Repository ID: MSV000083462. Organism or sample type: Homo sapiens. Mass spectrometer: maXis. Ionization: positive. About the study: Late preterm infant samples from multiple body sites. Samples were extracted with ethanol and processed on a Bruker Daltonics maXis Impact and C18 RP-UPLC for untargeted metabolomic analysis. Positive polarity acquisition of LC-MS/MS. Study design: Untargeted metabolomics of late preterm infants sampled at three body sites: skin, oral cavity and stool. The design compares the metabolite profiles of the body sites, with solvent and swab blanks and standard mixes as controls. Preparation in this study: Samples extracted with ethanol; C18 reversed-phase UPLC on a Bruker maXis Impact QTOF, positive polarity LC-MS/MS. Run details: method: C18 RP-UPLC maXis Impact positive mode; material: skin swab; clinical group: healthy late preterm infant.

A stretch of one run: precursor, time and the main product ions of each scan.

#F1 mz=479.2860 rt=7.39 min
219.009/1000
137.003/418
191.014/171
201.000/103
293.085/97
477.327/87
237.022/83
349.146/81
220.012/78
133.090/70

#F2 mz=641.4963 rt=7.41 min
325.205/1000
337.112/697
326.210/163
338.115/124
133.088/93
89.062/60
177.116/55

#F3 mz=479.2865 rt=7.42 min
219.009/1000
137.003/459
191.013/165
237.020/115
293.084/112
349.149/103
133.090/103
477.328/100
476.319/96
177.117/79

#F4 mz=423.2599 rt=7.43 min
180.993/1000
152.998/422
162.982/306
199.004/150
134.986/94
237.058/54
181.997/44

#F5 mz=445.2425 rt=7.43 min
443.344/1000
445.242/209
389.178/102
315.103/60
179.072/46
259.040/44
333.114/41

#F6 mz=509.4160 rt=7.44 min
296.200/1000
133.090/962
89.063/715
296.698/505
177.116/440
441.166/276
367.087/212
385.102/151
341.110/137
85.104/133

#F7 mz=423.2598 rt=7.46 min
180.993/1000
152.998/473
162.982/355
199.004/152
134.987/125
181.997/47
237.057/46

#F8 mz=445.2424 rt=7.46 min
443.344/1000
445.242/217
389.178/100
315.103/69
179.071/57
259.039/52
333.114/43

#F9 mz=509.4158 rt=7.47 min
133.088/1000
296.198/965
89.063/740
177.116/360
441.166/218
296.704/161
507.328/161
297.200/148
367.091/135
85.103/126

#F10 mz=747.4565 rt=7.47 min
445.242/1000
446.246/239
389.178/68
133.089/52
447.246/35
177.115/31

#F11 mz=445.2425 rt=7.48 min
443.344/1000
445.242/105
389.178/52
315.103/35
179.071/35

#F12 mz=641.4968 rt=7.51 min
325.205/1000
337.112/690
326.208/182
133.089/181
338.115/142
89.062/130
177.115/86

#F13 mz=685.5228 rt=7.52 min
133.089/1000
445.242/959
177.116/477
89.062/397
183.214/215
446.248/210
682.459/148
389.176/117
117.092/114
221.143/111

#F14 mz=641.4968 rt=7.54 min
325.205/1000
337.111/659
133.088/228
326.210/160
338.114/131
89.063/121
177.114/83
183.216/35
639.399/32

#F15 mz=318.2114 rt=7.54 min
318.211/1000
149.062/582
207.056/456
150.066/345
251.083/335
277.100/266
105.036/233
296.199/226
233.075/197
161.068/194

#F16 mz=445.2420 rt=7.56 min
443.343/1000
445.241/107
389.177/47
315.103/37

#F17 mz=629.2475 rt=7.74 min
629.249/1000
409.133/318
261.114/219
507.209/122
410.140/83
133.088/62
338.116/41
325.207/36
177.115/33
407.066/33

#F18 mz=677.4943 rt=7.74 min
677.494/1000
365.143/581
337.110/289
366.145/97
338.118/24

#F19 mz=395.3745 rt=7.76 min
145.103/1000
159.120/787
395.377/518
133.104/447
147.120/411
95.088/295
131.089/273
173.136/241
146.106/199
199.154/199

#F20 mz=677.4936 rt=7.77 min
677.494/1000
365.143/667
337.111/307
366.146/118
338.113/55

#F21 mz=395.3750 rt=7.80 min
159.120/1000
395.380/692
145.102/505
157.104/477
117.072/452
147.119/452
133.102/376
81.071/355
173.137/319
213.172/319

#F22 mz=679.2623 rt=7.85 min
365.143/1000
677.493/739
337.110/446
366.147/218
338.114/84
367.148/42

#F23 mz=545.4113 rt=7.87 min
545.413/1000
337.110/121
338.119/21
389.252/13
543.399/11
505.344/10
233.075/10
175.136/10
176.137/9

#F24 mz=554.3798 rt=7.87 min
554.381/1000
551.371/58
551.878/31
337.110/27
313.205/23

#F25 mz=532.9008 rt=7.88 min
531.395/1000
531.316/55
117.092/49
530.383/34

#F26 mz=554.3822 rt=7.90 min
554.382/1000
551.379/47
551.645/21

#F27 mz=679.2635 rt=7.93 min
365.142/1000
337.111/536
677.493/346
366.145/240
338.117/90
367.147/42

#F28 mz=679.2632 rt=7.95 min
365.142/1000
337.110/456
677.494/369
366.146/228
338.113/97
367.147/56

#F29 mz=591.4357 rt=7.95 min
411.370/1000
589.439/660
412.372/328
413.374/55
429.381/50

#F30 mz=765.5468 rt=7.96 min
765.547/1000
449.311/404
451.277/167
337.112/111
450.315/86
452.278/40

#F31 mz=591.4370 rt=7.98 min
411.370/1000
589.438/885
412.374/381
591.445/71
429.381/50

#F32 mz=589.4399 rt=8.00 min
589.440/1000
411.369/204
412.371/38
558.023/17
429.383/11

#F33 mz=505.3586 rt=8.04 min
505.358/1000
502.387/871
503.393/319
101.062/43

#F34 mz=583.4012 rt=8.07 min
583.401/1000
558.030/52
133.090/34
580.391/33
581.426/24
581.314/24
337.114/23
581.376/23

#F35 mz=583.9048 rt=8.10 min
583.905/1000
558.027/40
581.356/21

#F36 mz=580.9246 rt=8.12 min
579.358/1000
133.089/508
337.106/463

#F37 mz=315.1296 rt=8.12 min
149.062/1000
105.036/246
150.067/111

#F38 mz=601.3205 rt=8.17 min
601.321/1000
315.103/277
545.256/132
527.245/120
259.038/113
471.184/98
499.250/95
179.071/66
501.269/52
546.264/37

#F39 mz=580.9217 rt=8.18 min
262.999/1000
180.993/452
235.004/275
244.989/194
319.063/136
264.004/87
237.055/82
216.994/82
199.003/79
152.997/70

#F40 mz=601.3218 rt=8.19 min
601.321/1000
315.102/403
545.259/173
527.247/159
259.038/148
179.071/133
499.252/107
471.185/102
316.106/49
501.267/49

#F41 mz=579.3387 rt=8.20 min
263.000/1000
180.992/471
235.004/358
244.988/210
319.063/176
199.003/96
216.993/91
219.009/90
237.057/88
264.002/88

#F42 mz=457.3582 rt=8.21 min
457.358/1000
199.027/214
127.041/70
217.042/40
455.351/37
421.358/28
341.274/26

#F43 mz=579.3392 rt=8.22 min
262.999/1000
180.992/514
235.004/379
244.989/202
319.063/139
237.056/102
219.009/102
199.003/100
264.003/99
216.993/88

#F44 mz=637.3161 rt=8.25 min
581.252/1000
637.315/394
582.256/346
393.093/317
525.188/264
337.028/210
526.193/80
147.119/68
583.259/57
469.130/52

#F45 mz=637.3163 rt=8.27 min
581.252/1000
393.093/403
637.315/392
525.188/331
582.256/302
337.029/287
526.193/99
147.120/75
469.125/71
583.259/70

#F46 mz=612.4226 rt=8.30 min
612.424/1000
180.992/25
315.094/24
609.413/22
269.138/18
337.107/17
333.117/17
561.251/16

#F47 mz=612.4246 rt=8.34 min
612.423/1000
315.102/34
609.351/24
609.403/24
269.140/23
275.029/22
337.115/20
283.266/18
609.923/16
317.178/13

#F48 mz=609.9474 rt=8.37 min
337.112/1000
117.094/887
607.408/617
389.252/560

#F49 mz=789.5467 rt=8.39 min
789.548/1000
551.327/42
552.330/36
337.117/29
445.239/24
475.326/18
184.078/17
786.531/16

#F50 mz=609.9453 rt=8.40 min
607.394/1000
606.910/916
447.298/869
389.260/803
608.369/757

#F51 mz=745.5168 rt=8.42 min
745.519/1000
310.290/15

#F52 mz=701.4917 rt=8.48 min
701.494/1000
365.143/52

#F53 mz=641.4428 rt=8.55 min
641.443/1000
325.204/68
337.109/59
639.439/17
447.299/17
505.345/13
117.090/11
338.112/11
639.364/11
389.249/10

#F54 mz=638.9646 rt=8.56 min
325.202/1000
337.110/828
309.283/238
389.248/224
581.256/220
117.092/210
338.114/180
175.133/168
447.298/160
637.449/160

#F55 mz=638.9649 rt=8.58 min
337.109/1000
325.205/745
326.207/381
175.138/318
563.376/292
637.442/292
117.091/239
637.373/209
313.199/207
309.284/197

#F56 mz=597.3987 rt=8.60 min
597.398/1000
574.389/64
595.346/51
117.095/43

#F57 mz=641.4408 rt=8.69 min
641.441/1000
325.204/154
337.110/143
326.203/38
639.920/30
639.396/30
133.090/27
89.062/26
639.446/26

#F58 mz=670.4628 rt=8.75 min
670.464/1000
667.417/23
365.144/22
668.416/20
325.205/17
668.508/13
667.524/13
117.092/11

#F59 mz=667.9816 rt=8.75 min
337.112/1000
365.134/772
175.135/766
366.140/611
325.212/594
665.431/446

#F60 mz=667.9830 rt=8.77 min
175.137/1000
117.092/961
365.139/531
311.298/421
157.106/399
621.425/355

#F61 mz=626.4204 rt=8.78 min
623.041/1000
624.042/255
626.420/180
541.016/87
622.035/42
559.030/31

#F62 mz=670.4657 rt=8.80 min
670.465/1000
667.416/20
117.093/19
365.143/18
407.212/12
447.295/11
505.347/11
337.116/11
389.257/10
175.136/10

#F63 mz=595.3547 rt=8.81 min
595.357/1000
593.339/501
539.292/157
537.278/92
593.437/89
540.301/57
481.205/44

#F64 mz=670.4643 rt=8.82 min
670.464/1000
667.415/25
407.212/19
389.256/13
365.145/12
563.376/12
668.409/11
233.184/10
447.299/10
117.093/9

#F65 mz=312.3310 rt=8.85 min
312.331/1000
149.062/479
105.035/190
88.076/158
150.064/34

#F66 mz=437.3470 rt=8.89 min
437.348/1000
287.240/126
235.171/98
149.097/59
177.168/56
149.134/55
191.182/54
299.234/50
423.373/48
133.102/47

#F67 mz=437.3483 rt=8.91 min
437.344/1000
287.240/220
163.148/90

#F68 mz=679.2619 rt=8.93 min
365.141/1000
337.109/419
366.144/266
338.111/88
117.091/38
367.147/35

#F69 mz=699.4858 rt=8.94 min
699.484/1000
337.111/27
697.478/16
447.292/15
505.341/15
311.298/14
331.213/14
389.260/12

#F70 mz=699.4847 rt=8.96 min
699.485/1000
117.091/19
459.327/12
447.296/11
175.136/10
505.340/10
337.112/9
563.381/8
448.304/8
157.107/8

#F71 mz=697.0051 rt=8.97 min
337.106/1000
505.339/856
117.091/798
389.255/750
563.382/702
447.291/638
175.132/590
313.198/590
621.431/516
157.106/489

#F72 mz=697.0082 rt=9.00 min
447.297/1000
117.093/730
505.341/666
695.478/543
563.390/510
175.131/502
621.424/486
157.108/482
389.257/469
337.111/420

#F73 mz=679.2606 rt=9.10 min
365.140/1000
337.108/514
366.144/217
645.637/178
381.388/173
338.111/106
677.453/74
382.392/52
646.645/41
117.094/40

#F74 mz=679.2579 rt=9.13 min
365.140/1000
337.108/512
366.144/234
645.634/133
381.392/117
338.112/109
677.443/75
367.151/56
115.078/35
108.087/34

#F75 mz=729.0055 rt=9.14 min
729.006/1000
725.839/136
726.172/118
725.502/91
726.511/60
186.126/26
117.091/21
726.857/21
727.476/21
447.298/19

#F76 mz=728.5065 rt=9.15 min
728.504/1000
725.839/113
725.503/89
726.171/66
726.510/53
186.126/22
447.289/21
389.264/18
679.475/18
563.385/17

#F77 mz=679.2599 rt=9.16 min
365.139/1000
337.107/419
366.142/171
381.387/121
645.637/102
338.113/86
646.639/38
367.144/33
677.413/30

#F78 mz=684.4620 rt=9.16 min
684.462/1000
645.635/145
381.388/140
337.109/56
646.643/53
661.450/49
366.139/45
382.387/44
115.076/39
367.149/36

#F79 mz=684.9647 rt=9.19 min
684.961/1000
381.391/174
645.633/127
646.639/116
661.466/71
683.424/71
338.107/66
364.362/48
365.137/48
661.958/47

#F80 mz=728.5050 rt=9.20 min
728.505/1000
725.841/50
725.496/46
726.176/22
389.256/19
337.109/18
726.841/16
117.093/16
505.343/14
726.503/10

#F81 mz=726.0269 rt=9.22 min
505.337/1000
337.108/683
723.395/670
389.255/490
186.127/459
621.416/446
331.214/443
115.076/364
447.298/340
564.383/304

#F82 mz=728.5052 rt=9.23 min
728.505/1000
725.837/59
725.507/50
726.174/41
337.108/24
726.509/21
505.335/12
563.380/12
447.303/11
175.136/10

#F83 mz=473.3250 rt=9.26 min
361.197/1000
305.133/467
417.260/275
362.198/237
249.071/158
306.137/84
418.264/65
363.174/52
473.322/41
250.077/38

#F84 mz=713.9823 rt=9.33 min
713.982/1000
115.075/128
563.384/78
712.455/74
447.295/72
337.108/65
711.433/65
679.467/62
389.256/60
157.103/53

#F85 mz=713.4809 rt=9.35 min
713.480/1000
115.077/58
711.438/53
337.112/43
108.088/41
447.299/41
166.131/35
157.122/32
117.092/31
505.340/28

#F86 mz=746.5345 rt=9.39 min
447.297/1000
117.092/861
389.254/848
505.340/776
563.383/580
621.423/490
737.510/421
679.469/392
175.133/353
157.105/349

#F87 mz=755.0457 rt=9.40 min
447.299/1000
563.381/503
505.348/468
679.479/433
117.091/425
389.256/419
313.203/405
621.425/378
175.135/329
737.509/320

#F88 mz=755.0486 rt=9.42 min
175.134/1000
447.294/960
389.257/717
563.371/707
505.342/644
186.124/640
679.476/600
737.515/583
621.421/533
233.175/507

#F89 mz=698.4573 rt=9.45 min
698.456/1000
115.077/68
675.958/64

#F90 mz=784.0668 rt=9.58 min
389.256/1000
563.385/876
621.421/728
447.300/722
175.134/612
505.347/548
117.091/525
157.102/365
337.108/349
186.125/330

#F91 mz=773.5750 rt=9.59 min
447.296/1000
389.254/888
505.337/844
117.092/783
563.381/635
621.423/629
679.466/492
175.133/450
737.513/431
157.105/401

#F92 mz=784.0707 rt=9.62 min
186.123/1000
447.302/926
621.420/869
563.378/829
175.133/674
679.470/624
389.260/601
505.342/594
737.502/497
157.115/483

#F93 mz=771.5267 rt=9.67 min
771.523/1000
117.092/295
389.256/243
115.077/222
447.299/216
621.424/204
505.341/175
563.388/168
233.176/154
445.282/147

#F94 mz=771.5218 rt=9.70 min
771.524/1000
389.249/120
679.465/113
447.302/102
117.091/89
563.385/88
621.420/84
737.509/82
505.338/77
445.287/70

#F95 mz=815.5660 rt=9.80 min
815.567/1000
117.093/18
447.293/17
621.425/17
679.470/14
505.341/13
389.254/13
175.131/10
737.508/10
186.123/8

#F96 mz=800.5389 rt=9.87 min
800.544/1000
679.471/405
505.342/373
447.297/277
389.250/248
563.380/244
621.422/231
737.505/224
745.180/223
175.133/204

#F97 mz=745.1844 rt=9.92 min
745.186/1000
744.850/884
745.515/639
744.499/75

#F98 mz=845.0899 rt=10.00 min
845.090/1000
843.582/131
505.340/28
621.422/20
563.381/20
447.295/18
842.579/16
157.105/16
389.253/14
175.132/13

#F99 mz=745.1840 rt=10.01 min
745.184/1000
389.256/63
337.109/56
558.027/53

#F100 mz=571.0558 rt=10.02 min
571.055/1000
174.071/70
337.105/31
232.119/31
249.064/24
563.378/24
251.066/24

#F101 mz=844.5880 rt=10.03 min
844.586/1000
505.337/21
447.292/21
117.092/20
175.134/19
389.256/18
679.458/18
337.109/16
621.425/16
157.102/14

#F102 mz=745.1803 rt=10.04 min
745.183/1000
175.132/75
108.087/62
467.814/57
87.046/55
664.030/54

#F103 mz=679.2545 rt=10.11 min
365.138/1000
337.106/430
366.143/220
338.109/82
677.417/77
367.144/44

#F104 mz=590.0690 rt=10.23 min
590.069/1000
174.074/46
249.063/44
203.093/35
232.116/23
154.057/19
251.061/16
262.132/16
587.061/16
261.135/16

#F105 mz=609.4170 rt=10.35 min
609.416/1000
447.298/37
203.088/32
174.073/32
204.094/27
261.131/25
290.160/23

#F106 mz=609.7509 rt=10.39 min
609.751/1000
563.377/22
232.113/21
389.254/19
608.088/17
467.311/15
447.296/15
438.291/14
261.139/14
155.079/13

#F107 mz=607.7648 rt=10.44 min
203.094/1000
155.080/929
261.134/630
505.333/607
232.116/594
117.090/568
409.267/565
204.091/506
447.289/474
467.308/422

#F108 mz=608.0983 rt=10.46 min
203.095/1000
174.073/852
155.079/833
232.117/826
117.091/710
261.134/708
249.063/698
447.298/604
233.113/495
563.386/434

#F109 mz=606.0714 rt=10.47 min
203.092/1000
117.091/891
389.253/667
380.251/650
409.269/647
447.295/638
204.091/629
155.078/571
467.812/547
554.374/526

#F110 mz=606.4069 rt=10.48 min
174.074/1000
447.291/767
232.115/731
409.272/654
203.095/621
117.093/606
505.342/552
175.072/496
389.258/469
438.286/466

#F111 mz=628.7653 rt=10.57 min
628.762/1000
286.884/26
505.348/26
625.040/25
563.381/25
389.258/24
249.069/23
496.336/21
203.088/21
261.137/19

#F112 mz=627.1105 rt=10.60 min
624.039/1000
625.041/140
542.015/105
623.040/91
478.002/47
621.429/45
447.289/45
624.382/44
560.024/44
409.277/38

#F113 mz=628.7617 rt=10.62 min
628.762/1000
563.381/29
155.081/24
313.198/24
447.298/23
621.422/19
286.888/18
261.137/16
203.093/15
409.261/15

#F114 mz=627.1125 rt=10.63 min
624.037/1000
625.037/133
623.034/120
542.010/84
447.293/44
174.073/43
203.093/43
560.025/40
477.997/39
621.418/37

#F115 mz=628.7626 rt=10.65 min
628.762/1000
389.254/39
621.420/34
447.299/26
409.269/21
117.092/19
563.387/19
380.248/19
203.095/17
438.290/16

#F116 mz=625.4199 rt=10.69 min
622.032/1000
623.035/252
540.009/107
477.992/42
558.020/40

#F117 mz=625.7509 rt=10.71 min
623.035/1000
622.032/893
624.036/159
540.009/142
541.013/75
477.992/66
558.018/50
475.994/42
455.990/34
393.973/34

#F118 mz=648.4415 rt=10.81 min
648.445/1000
337.106/330
447.297/38
505.337/35
438.292/34
621.424/34
338.109/31
563.373/26
496.326/25
175.136/22
